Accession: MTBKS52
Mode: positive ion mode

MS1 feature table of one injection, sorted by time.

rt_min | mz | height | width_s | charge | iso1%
11.73 | 101.075 | 8.1e0 | 4 | - | -
11.74 | 109.027 | 5.1e0 | 5 | - | -
11.75 | 159.968 | 9.1e0 | 6 | - | -
11.75 | 130.966 | 2.8e1 | 4 | - | -
11.75 | 579.285 | 2.7e1 | 5 | - | -
11.75 | 117.962 | 9.1e0 | 5 | - | -
11.75 | 163.999 | 7.1e0 | 5 | - | -
11.76 | 138.998 | 5.6e0 | 3 | - | -
11.76 | 111.118 | 3.0e0 | 6 | - | -
11.78 | 115.968 | 2.9e1 | 12 | - | -
11.78 | 522.288 | 2.5e1 | 11 | - | -
11.78 | 100.011 | 1.4e1 | 4 | - | -
11.79 | 165.987 | 1.4e1 | 5 | - | -
11.80 | 111.975 | 9.4e0 | 4 | - | -
11.80 | 180.005 | 5.1e0 | 4 | - | -
11.80 | 190.971 | 3.0e0 | 2 | - | -
11.80 | 101.508 | 7.4e0 | 7 | - | -
11.80 | 114.018 | 7.1e0 | 7 | - | -
11.80 | 350.275 | 3.0e0 | 5 | - | -
11.81 | 101.014 | 8.1e0 | 7 | - | -
11.81 | 616.461 | 5.1e0 | 4 | - | -
11.82 | 184.986 | 3.5e1 | 4 | - | -
11.82 | 163.988 | 6.1e0 | 4 | - | -
11.82 | 524.284 | 3.0e0 | 4 | - | -
11.83 | 187.961 | 6.1e0 | 5 | - | -
11.83 | 391.279 | 5.1e0 | 8 | - | -
11.83 | 102.084 | 3.0e0 | 5 | - | -
11.85 | 241.891 | 3.4e1 | 6 | - | -
11.85 | 115.967 | 2.8e1 | 34 | - | -
11.86 | 572.428 | 9.1e0 | 4 | - | -
11.86 | 196.000 | 6.1e0 | 4 | - | -
11.86 | 201.988 | 3.0e0 | 3 | - | -
11.87 | 140.999 | 1.4e1 | 5 | - | -
11.87 | 101.969 | 4.1e0 | 4 | - | -
11.87 | 303.244 | 2.0e0 | 5 | - | -
11.88 | 111.984 | 8.5e0 | 4 | - | -
11.89 | 130.970 | 2.5e1 | 23 | - | -
11.90 | 113.018 | 2.4e1 | 21 | - | -
11.90 | 519.131 | 3.0e0 | 4 | - | -
11.91 | 158.002 | 1.0e1 | 4 | - | -
